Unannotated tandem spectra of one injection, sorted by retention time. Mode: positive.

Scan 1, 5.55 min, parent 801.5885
135.123 1
159.123 1
161.138 3
175.153 1
195.142 1
213.167 1
221.159 2
245.157 3
247.173 2
261.189 1
275.205 1
319.246 2
337.256 6
338.259 1
339.270 1
355.266 100
356.270 29
357.281 42
358.285 11
359.287 1
371.261 2
373.276 52
374.280 15
375.283 2
391.286 4

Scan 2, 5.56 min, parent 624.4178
135.121 3
149.137 2
159.123 2
161.138 5
195.143 2
207.141 2
221.159 2
247.174 3
261.188 2
275.203 2
337.255 2
355.266 54
356.268 16
357.281 33
358.286 7
373.279 8
374.280 3
410.263 3
428.271 5
428.770 4
429.241 3
431.252 2
447.245 19
448.247 5
449.254 4
465.255 62
466.257 18
467.259 5
483.265 16
484.265 5
549.362 11
550.363 3
563.374 3
621.383 100
622.031 7
622.386 37

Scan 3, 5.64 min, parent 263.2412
81.078 12
91.061 7
93.077 10
95.093 14
97.974 9
105.076 9
107.091 20
109.108 7
119.093 9
131.091 7
135.123 7
145.106 8
147.122 12
149.062 8
159.122 9
161.079 9
169.075 7
170.083 25
176.082 8
177.091 13
183.089 15
184.100 8
190.097 12
191.108 7
193.045 9
196.098 10
197.112 16
203.063 11
203.107 11
206.120 25
215.124 29
223.123 7
224.129 100
233.134 43
242.138 8
257.109 7

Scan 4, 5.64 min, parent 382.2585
91.062 5
93.077 5
105.076 8
107.093 5
123.121 5
133.110 9
135.124 5
145.106 13
147.123 12
151.081 8
157.104 7
159.122 12
161.137 7
171.122 7
185.138 6
199.154 10
213.167 6
245.157 5
254.205 6
275.203 6
319.199 9
337.209 86
338.211 15
339.238 8
346.274 10
350.310 8
355.219 100
355.265 55
356.224 21
356.270 12
357.253 16
363.304 8
373.229 51
374.233 11
379.248 5
380.258 12

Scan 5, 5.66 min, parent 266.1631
81.077 14
91.062 10
93.077 13
95.092 14
97.974 9
105.077 20
107.091 23
119.090 15
130.051 11
131.092 17
133.107 8
144.099 8
145.108 12
147.121 10
159.122 18
169.075 14
170.083 42
176.085 14
177.090 14
183.090 18
184.098 8
185.052 9
190.098 13
193.043 15
196.098 18
197.111 21
203.064 16
203.107 9
206.120 30
207.057 10
215.124 34
217.080 10
224.129 100
225.133 8
233.136 38
242.140 10

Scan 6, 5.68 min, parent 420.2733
81.077 16
95.092 24
105.076 25
107.092 27
109.108 24
119.093 19
121.106 28
130.071 26
133.107 26
135.123 24
145.108 28
147.122 63
149.101 40
149.139 21
157.107 18
159.120 27
161.137 41
163.151 16
171.121 20
175.154 20
185.136 20
199.152 26
201.169 21
215.184 21
231.153 51
289.160 18
355.265 100
356.274 30
357.282 53
358.282 22
377.236 17
395.248 22
403.302 22
411.220 85
412.228 23
413.241 25

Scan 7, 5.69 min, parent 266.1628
81.077 9
91.060 7
93.076 9
95.092 8
105.075 17
107.092 20
115.985 8
119.092 9
131.090 11
145.106 12
146.113 8
147.122 8
159.123 8
164.084 8
169.075 18
170.082 33
172.130 7
176.084 10
177.091 10
183.090 10
190.099 8
191.106 7
193.042 10
196.099 12
197.108 11
199.071 7
203.064 13
203.107 11
206.119 27
207.058 7
215.123 25
217.077 10
224.129 100
225.133 7
233.135 38
242.138 9

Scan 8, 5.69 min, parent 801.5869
147.122 1
159.122 1
161.140 1
213.168 2
245.157 3
247.173 1
259.173 1
261.165 2
261.188 2
313.222 1
319.246 1
327.272 2
337.257 5
338.260 1
339.264 1
355.266 100
356.269 29
357.280 18
358.284 5
371.262 2
373.276 50
374.279 14
375.287 3
389.274 1
391.286 6
392.291 1
398.244 2
413.269 3
415.284 1
798.493 1

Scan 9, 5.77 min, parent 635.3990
337.238 1
355.266 3
356.269 1
373.276 1
447.246 1
465.254 1
466.259 1
536.237 1
563.378 20
564.381 6
565.383 1
635.399 100

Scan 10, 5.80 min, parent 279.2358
79.063 22
81.078 38
91.062 25
93.076 26
95.092 43
105.077 46
107.092 54
109.107 42
119.092 27
121.108 29
130.053 27
133.108 36
135.122 47
143.059 24
144.068 23
147.123 47
151.076 22
161.138 30
169.074 26
170.083 36
171.091 24
175.153 25
177.091 35
184.099 34
197.105 34
203.064 24
215.123 33
216.132 23
217.080 32
224.130 63
225.137 100
233.135 35
253.113 26
257.111 32
269.108 27
271.125 27

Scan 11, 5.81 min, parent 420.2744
81.078 11
95.092 12
105.076 18
107.092 19
109.107 16
119.092 18
121.108 20
133.106 18
135.122 34
145.106 22
147.122 44
149.101 14
149.138 20
157.107 12
159.122 15
161.138 24
173.136 14
175.120 11
175.153 27
201.168 17
213.167 21
215.183 14
227.149 12
227.187 18
247.174 24
273.188 11
307.243 11
353.251 16
355.267 100
356.272 38
357.281 77
358.288 31
393.212 19
403.301 13
411.224 80
412.226 31

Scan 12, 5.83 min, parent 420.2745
95.092 19
105.078 11
107.091 15
109.108 17
119.091 21
121.107 12
131.094 13
133.107 28
135.087 10
135.124 19
145.107 21
147.122 35
149.139 13
159.122 20
161.138 37
163.082 10
173.135 10
175.152 22
199.152 11
213.170 18
215.184 15
227.183 10
245.158 10
247.169 16
261.190 13
273.189 11
309.259 13
353.251 10
355.267 100
356.271 16
357.282 55
358.287 18
393.216 13
403.296 12
411.222 64
412.229 20

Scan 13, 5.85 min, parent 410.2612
95.091 11
107.092 21
121.108 17
131.090 11
133.109 24
135.122 22
145.107 43
147.121 29
149.138 30
157.108 12
159.122 26
161.137 28
171.120 10
173.136 12
185.136 13
187.152 15
199.152 21
201.166 20
211.155 10
213.170 22
215.184 22
225.168 11
245.156 10
247.173 13
309.262 96
310.267 16
337.257 28
355.265 100
356.271 32
357.282 21
373.277 15
392.251 23
392.750 14
395.301 11
401.255 11
401.758 11

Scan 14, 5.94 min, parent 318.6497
79.061 8
81.079 14
83.093 14
93.078 17
95.092 21
105.076 18
107.092 12
109.106 11
119.091 12
131.092 12
133.106 16
145.104 11
147.121 21
159.122 22
161.137 10
199.152 13
202.024 17
204.001 23
210.051 10
213.168 13
220.034 18
222.012 48
228.061 10
236.027 9
238.043 36
239.182 13
240.024 32
246.011 17
254.036 18
254.208 10
256.052 34
264.023 48
273.190 12
282.033 100
283.036 14
300.043 17

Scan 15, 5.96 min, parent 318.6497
81.077 9
83.092 10
91.061 7
93.077 12
95.092 12
105.077 10
107.092 13
119.091 12
121.107 9
133.108 16
135.122 10
145.106 12
147.123 16
159.120 16
161.139 7
173.136 7
185.138 7
199.151 12
202.023 10
204.003 29
210.050 15
211.156 9
213.165 7
220.033 17
222.013 73
223.013 9
228.058 10
238.043 37
239.186 9
240.023 23
246.011 16
254.038 15
256.056 23
264.022 34
282.033 100
300.044 11

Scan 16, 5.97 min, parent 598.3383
126.028 7
146.066 91
147.069 11
147.123 4
159.122 4
161.139 4
162.060 97
163.063 13
180.107 5
190.055 74
191.058 9
199.154 5
208.065 100
209.069 14
209.141 3
213.167 4
215.182 3
227.147 7
227.183 4
241.198 3
245.158 6
247.171 4
273.189 3
297.126 7
311.143 8
319.244 9
337.255 25
338.259 6
355.267 97
356.271 26
357.273 3
373.272 3
462.270 38
463.271 10
464.274 3
480.279 3

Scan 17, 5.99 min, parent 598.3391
126.027 5
131.093 2
146.066 62
147.069 8
147.121 3
159.121 5
162.060 100
163.064 12
190.055 70
191.058 10
199.151 5
208.065 95
209.069 12
209.138 4
213.168 8
227.145 5
227.184 2
228.149 2
241.201 3
245.157 6
247.173 5
254.207 4
259.174 3
273.189 4
297.128 13
311.141 13
319.246 7
337.257 22
338.262 5
355.267 90
356.269 31
357.276 4
462.269 33
463.274 9
464.271 3
480.281 3

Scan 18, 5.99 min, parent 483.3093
109.107 3
133.107 2
135.121 4
147.120 3
149.102 20
159.120 3
161.139 3
173.135 3
175.115 3
189.133 10
201.173 2
203.147 3
209.121 3
213.166 2
282.033 3
317.182 2
333.244 5
335.195 16
336.195 3
353.204 11
354.209 2
355.263 3
409.347 4
410.354 3
428.214 2
435.248 4
445.290 4
446.220 3
460.206 5
464.240 4
465.297 10
466.309 3
478.216 7
479.221 4
481.291 12
483.310 100

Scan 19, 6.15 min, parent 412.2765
95.093 8
105.077 6
107.092 9
109.108 9
119.090 6
121.107 11
133.108 10
135.122 12
145.107 4
147.123 13
149.138 11
159.123 5
161.139 16
163.153 8
173.136 4
175.154 7
187.152 4
193.128 5
195.142 11
201.169 8
211.154 4
215.184 13
221.158 5
229.200 6
243.216 8
247.175 13
261.190 10
263.203 4
275.204 10
301.223 4
321.261 5
339.272 5
357.282 100
358.286 28
395.228 14
396.232 4

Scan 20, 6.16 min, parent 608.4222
109.107 2
135.122 3
147.122 2
149.138 2
161.137 3
163.154 2
175.153 2
195.143 3
215.184 3
221.158 3
229.200 2
243.215 3
247.174 4
261.190 3
263.204 2
275.205 3
321.260 2
339.272 4
357.282 100
358.285 29
359.288 4
394.269 2
403.271 3
412.276 3
412.778 2
413.238 4
431.250 17
432.253 5
447.244 7
448.248 2
449.260 47
450.263 13
451.264 2
465.254 2
467.270 22
468.274 6

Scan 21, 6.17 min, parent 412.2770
81.077 8
93.078 5
95.093 9
105.076 6
107.092 9
109.107 13
119.092 8
121.107 8
133.107 15
135.123 17
145.107 6
147.122 16
149.138 11
159.123 7
161.139 15
163.154 7
173.139 5
175.153 8
177.134 5
195.144 11
201.169 7
215.184 13
221.159 10
229.201 5
235.175 7
243.215 6
247.173 11
249.189 6
261.188 11
275.205 11
321.263 5
339.274 5
357.282 100
358.285 27
395.229 17
396.232 6

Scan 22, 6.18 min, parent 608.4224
135.123 3
147.123 2
149.138 3
161.138 3
163.153 2
175.152 2
195.143 4
201.168 2
215.184 3
221.158 2
243.215 2
247.173 4
261.189 3
275.204 3
321.262 2
339.272 4
357.282 100
358.286 29
359.290 3
394.266 2
403.272 3
403.774 2
412.277 2
412.779 2
413.240 4
429.234 2
431.250 17
432.253 5
447.244 9
448.249 2
449.260 47
450.264 12
451.265 3
465.254 3
467.272 23
468.275 6

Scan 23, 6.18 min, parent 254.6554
81.077 47
91.061 52
93.077 60
95.093 43
97.974 30
105.077 74
107.092 84
109.108 50
119.091 41
121.107 34
123.045 37
130.053 59
133.107 45
135.123 29
137.060 33
143.060 46
144.068 32
147.122 43
149.138 32
150.070 40
157.076 47
163.077 31
170.083 82
171.091 40
175.034 41
177.091 67
178.098 34
184.099 51
189.051 41
193.044 36
195.062 34
197.107 54
203.065 46
207.059 39
217.080 55
225.138 100

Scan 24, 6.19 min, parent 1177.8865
339.272 5
340.275 1
357.283 100
358.286 25
359.289 3
375.293 18
376.296 5
393.303 2
767.584 3
768.588 1
785.594 13
786.598 7
787.601 2

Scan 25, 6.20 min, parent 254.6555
81.078 58
91.062 44
93.077 54
95.093 55
105.076 62
107.092 86
109.107 59
119.091 49
121.107 36
123.046 30
130.053 39
133.107 54
135.123 28
136.052 31
143.062 46
144.069 45
147.122 39
157.074 42
161.139 41
163.076 28
170.083 74
177.091 36
178.100 36
184.099 56
185.053 32
193.044 45
197.106 53
198.117 30
199.069 42
203.063 50
207.059 29
217.081 78
225.138 100
234.141 30
239.100 38
253.117 31

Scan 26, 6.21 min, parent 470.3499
85.035 34
95.092 3
107.092 5
109.108 5
119.093 3
121.107 13
125.101 4
133.106 4
135.122 16
137.103 4
144.107 15
147.123 7
149.137 8
151.118 5
159.122 3
161.137 5
165.133 3
177.131 3
195.143 4
231.214 3
241.201 3
259.211 8
277.221 29
278.224 8
357.282 5
361.238 8
379.251 8
380.253 3
397.314 7
431.251 6
447.246 4
449.262 7
467.267 4
467.318 4
468.294 4
470.351 100

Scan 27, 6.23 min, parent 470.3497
81.080 5
85.036 34
95.092 7
105.076 4
107.095 7
109.108 7
119.092 6
121.107 18
123.124 4
133.106 4
135.122 16
144.107 13
145.110 5
147.121 7
149.103 5
149.139 7
159.126 4
161.139 7
165.134 5
175.154 5
241.197 5
259.211 7
277.219 37
278.223 8
361.238 6
379.252 9
397.317 6
413.238 6
431.249 10
449.262 11
465.250 4
467.271 6
467.315 6
468.284 5
468.325 5
470.350 100

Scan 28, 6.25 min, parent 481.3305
107.092 2
109.106 2
119.091 1
121.111 2
135.086 1
135.122 2
149.102 8
157.105 1
163.117 1
184.078 1
187.041 1
189.134 2
191.113 2
306.283 3
307.285 1
315.235 1
333.246 1
335.199 2
341.214 1
353.204 1
397.275 6
413.239 1
414.240 2
431.249 3
432.251 7
433.252 2
437.266 10
438.269 5
449.256 2
450.265 6
451.264 2
463.325 1
464.309 1
468.274 3
479.286 3
481.331 100

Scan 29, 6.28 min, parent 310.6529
81.077 6
91.062 4
105.077 11
107.092 8
119.093 6
121.107 6
123.050 12
133.107 10
135.121 5
145.107 12
147.122 8
157.107 7
159.122 11
171.123 6
183.121 4
184.011 6
185.136 8
186.027 11
199.154 7
202.023 21
204.039 19
213.165 6
220.032 33
222.048 21
227.180 7
230.018 17
238.044 57
239.046 7
239.184 4
240.057 32
248.028 48
254.209 5
266.038 100
267.043 14
284.049 20
293.216 5

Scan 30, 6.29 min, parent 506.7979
93.077 8
121.108 7
131.078 9
147.123 7
151.082 11
161.138 12
163.154 8
192.071 7
201.169 8
230.015 16
245.158 7
247.176 10
248.028 37
261.189 8
266.037 91
267.043 16
284.051 15
302.147 11
311.152 7
355.267 100
356.271 24
357.282 45
358.284 17
359.287 7
411.224 9
429.231 15
431.248 16
447.244 23
449.261 40
450.260 7
465.257 14
466.256 11
467.269 12
468.277 7
504.372 11
505.283 9

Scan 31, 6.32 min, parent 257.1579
81.078 32
91.061 38
93.077 41
95.092 38
105.077 44
107.091 37
109.107 43
119.091 30
121.107 31
130.052 32
133.107 26
135.122 27
143.060 37
144.068 28
147.122 23
149.138 29
150.067 26
157.076 24
170.085 39
171.092 29
177.091 36
178.098 33
184.097 27
189.048 24
191.107 27
193.042 23
197.107 36
203.064 25
207.061 26
216.134 26
217.081 31
225.138 100
234.143 32
239.100 26
251.102 21
253.114 22

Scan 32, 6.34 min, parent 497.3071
95.091 2
105.077 2
107.091 2
109.109 2
131.076 6
135.124 2
145.079 2
181.089 3
184.077 4
194.113 2
201.101 4
230.121 6
266.036 2
333.243 8
334.245 2
357.285 3
367.218 6
385.232 2
397.237 2
413.242 2
415.272 2
431.248 3
432.259 2
433.284 4
449.260 9
450.267 3
453.260 2
461.293 28
461.798 13
462.295 5
467.273 4
468.271 2
479.313 4
480.319 2
495.306 16
497.309 100

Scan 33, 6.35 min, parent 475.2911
131.077 8
133.105 4
135.121 5
145.108 5
147.123 9
149.101 23
159.125 7
161.138 6
165.093 5
173.139 4
174.095 4
189.138 7
194.110 4
199.153 4
201.100 7
230.125 7
231.141 4
266.040 4
306.283 6
395.228 5
413.236 18
414.238 5
431.247 50
432.255 11
437.267 4
437.307 5
439.280 28
439.782 12
440.274 6
449.260 73
450.262 18
467.269 32
468.269 12
472.318 6
473.325 30
475.289 100

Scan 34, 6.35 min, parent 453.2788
100.082 34
107.093 10
109.106 9
121.107 20
133.107 9
135.121 13
147.123 10
149.102 12
149.138 15
159.124 8
161.138 17
165.097 10
175.156 8
189.168 9
201.102 14
255.220 9
259.141 12
289.219 9
320.298 10
334.314 14
353.203 8
357.279 35
397.313 18
398.317 8
413.240 13
415.281 25
415.320 9
417.267 21
431.247 18
449.261 37
450.259 13
450.408 33
451.275 17
451.362 11
451.409 18
453.276 100

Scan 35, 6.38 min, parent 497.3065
95.090 3
107.093 3
131.078 6
135.086 2
135.120 4
149.102 3
149.135 3
174.098 2
179.077 4
184.079 5
191.111 3
230.123 2
313.216 2
333.244 9
334.243 5
335.199 3
357.280 5
367.217 5
368.225 4
371.230 3
385.230 3
431.249 6
433.284 3
449.259 7
459.298 3
461.296 16
461.796 15
462.293 3
467.275 6
479.313 6
480.316 4
481.329 5
494.294 5
494.351 4
495.310 34
497.308 100

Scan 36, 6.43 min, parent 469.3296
81.077 3
85.036 6
109.106 3
121.107 6
123.123 3
133.108 3
135.121 4
145.106 4
147.122 4
149.099 2
159.124 5
191.112 3
277.218 6
279.167 3
357.284 5
413.242 4
416.260 2
431.250 7
447.246 2
449.264 12
450.260 4
465.262 4
466.352 3
467.312 17
469.331 100

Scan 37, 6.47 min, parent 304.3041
81.078 5
91.061 95
92.064 7
119.091 5
131.010 7
131.092 6
133.107 4
135.121 10
138.030 5
147.121 4
149.017 17
152.958 4
156.040 6
159.121 4
165.046 5
167.028 7
170.092 4
212.242 100
213.246 11
304.305 76

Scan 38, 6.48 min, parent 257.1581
81.077 23
91.062 28
93.076 44
95.093 35
105.077 26
107.092 61
109.107 31
119.092 23
121.107 29
123.045 30
130.052 22
133.108 21
135.122 19
137.060 23
143.061 30
144.068 19
147.122 26
149.138 21
163.077 18
164.083 21
170.084 66
177.092 35
178.099 30
184.099 42
193.043 30
197.106 21
203.064 29
207.060 28
216.132 33
217.080 21
225.137 100
231.096 20
234.142 27
239.098 19
253.115 20
255.094 19

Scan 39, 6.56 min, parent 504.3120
81.036 2
103.083 2
117.097 2
123.124 2
131.077 12
151.080 2
159.124 2
165.095 2
174.094 3
181.084 2
189.169 2
194.112 4
201.101 11
204.142 2
213.172 2
222.153 2
223.130 2
230.122 6
259.143 3
262.151 2
288.163 2
347.181 2
385.222 2
415.266 2
433.277 2
439.277 2
468.303 34
468.803 24
469.304 6
469.803 3
483.351 1
485.254 1
501.357 16
502.301 2
502.362 7
504.311 100

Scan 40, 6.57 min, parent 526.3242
103.082 2
117.098 1
124.052 1
126.028 2
131.077 9
135.126 1
142.033 1
153.093 1
165.097 6
171.109 1
175.148 1
181.084 2
189.120 1
194.109 2
201.102 6
223.133 2
230.122 4
259.143 2
284.165 1
327.182 1
342.201 1
353.195 1
385.219 1
403.232 1
435.262 1
443.262 1
478.223 1
490.315 33
490.736 1
490.817 17
491.319 6
491.816 2
524.305 1
526.325 100

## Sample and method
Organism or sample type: Mus musculus
Instrument: impact
Sample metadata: latitude and longitude as deposited: 32.84 N, 117.26 W; method: LC-MS C18 positive ESI, maXis Impact; infection phase: post; time: day 49 post-infection; health: Chagas disease (infected); material: feces; extract: 50% methanol; treatment: Trypanosoma cruzi infection (CL+Luc)
Tags: Chagas, fecal, Trypanosoma cruzi
